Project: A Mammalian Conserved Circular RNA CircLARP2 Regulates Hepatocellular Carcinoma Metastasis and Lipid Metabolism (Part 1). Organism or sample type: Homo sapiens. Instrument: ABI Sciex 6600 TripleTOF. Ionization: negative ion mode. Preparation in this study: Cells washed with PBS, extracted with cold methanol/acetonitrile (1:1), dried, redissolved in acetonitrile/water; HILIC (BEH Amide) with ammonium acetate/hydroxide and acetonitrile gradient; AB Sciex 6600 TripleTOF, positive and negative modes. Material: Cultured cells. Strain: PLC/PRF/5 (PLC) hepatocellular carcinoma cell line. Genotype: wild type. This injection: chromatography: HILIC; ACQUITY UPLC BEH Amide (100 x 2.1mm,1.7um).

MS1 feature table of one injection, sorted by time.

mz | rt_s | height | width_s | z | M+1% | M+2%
277.144 | 56 | 4.5e3 | 7 | - | - | -
96.960 | 56 | 2.7e3 | 54 | - | - | -
277.015 | 56 | 2.6e3 | 14 | 1 | 16 | -
165.060 | 57 | 1.2e3 | 3 | - | - | -
372.058 | 58 | 1.9e3 | 6 | - | - | -
378.149 | 58 | 1.4e3 | 8 | - | - | -
772.525 | 58 | 1.0e3 | 16 | - | - | -
375.175 | 59 | 1.8e3 | 5 | 1 | 27 | -
351.130 | 59 | 1.3e3 | 8 | - | - | -
445.217 | 59 | 4.9e3 | 8 | - | - | -
375.101 | 59 | 2.3e3 | 7 | - | - | -
373.100 | 59 | 2.0e3 | 7 | - | - | -
222.155 | 59 | 1.4e3 | 8 | - | - | -
230.960 | 59 | 1.1e3 | 16 | - | - | -
207.138 | 59 | 1.1e3 | 12 | - | - | -
371.055 | 60 | 7.3e3 | 6 | - | - | -
182.824 | 60 | 5.9e3 | 17 | - | - | -
178.843 | 60 | 3.6e3 | 17 | - | - | -
746.518 | 60 | 1.8e3 | 10 | - | - | -
372.063 | 60 | 1.7e3 | 6 | - | - | -
393.118 | 60 | 1.5e3 | 8 | - | - | -
169.849 | 60 | 1.1e3 | 22 | - | - | -
184.821 | 61 | 3.0e3 | 14 | - | - | -
165.892 | 61 | 1.8e3 | 26 | - | - | -
140.987 | 61 | 1.6e3 | 5 | - | - | -
185.011 | 61 | 1.4e3 | 23 | - | - | -
180.840 | 61 | 3.9e3 | 18 | 1 | 13 | -
790.553 | 61 | 1.6e3 | 22 | 1 | 49 | -
375.181 | 61 | 1.2e3 | 3 | - | - | -
409.272 | 61 | 1.1e3 | 14 | 1 | 29 | -
168.102 | 62 | 2.3e3 | 10 | - | - | -
277.018 | 62 | 2.2e3 | 14 | - | - | -
747.513 | 62 | 1.5e3 | 3 | - | - | -
250.144 | 62 | 1.4e3 | 12 | - | - | -
196.008 | 62 | 1.3e3 | 12 | - | - | -
165.896 | 63 | 1.8e3 | 8 | - | - | -
117.928 | 63 | 1.7e3 | 34 | - | - | -
115.076 | 63 | 1.6e3 | 12 | - | - | -
192.051 | 64 | 1.7e3 | 15 | - | - | -
187.016 | 65 | 1.2e3 | 7 | - | - | -
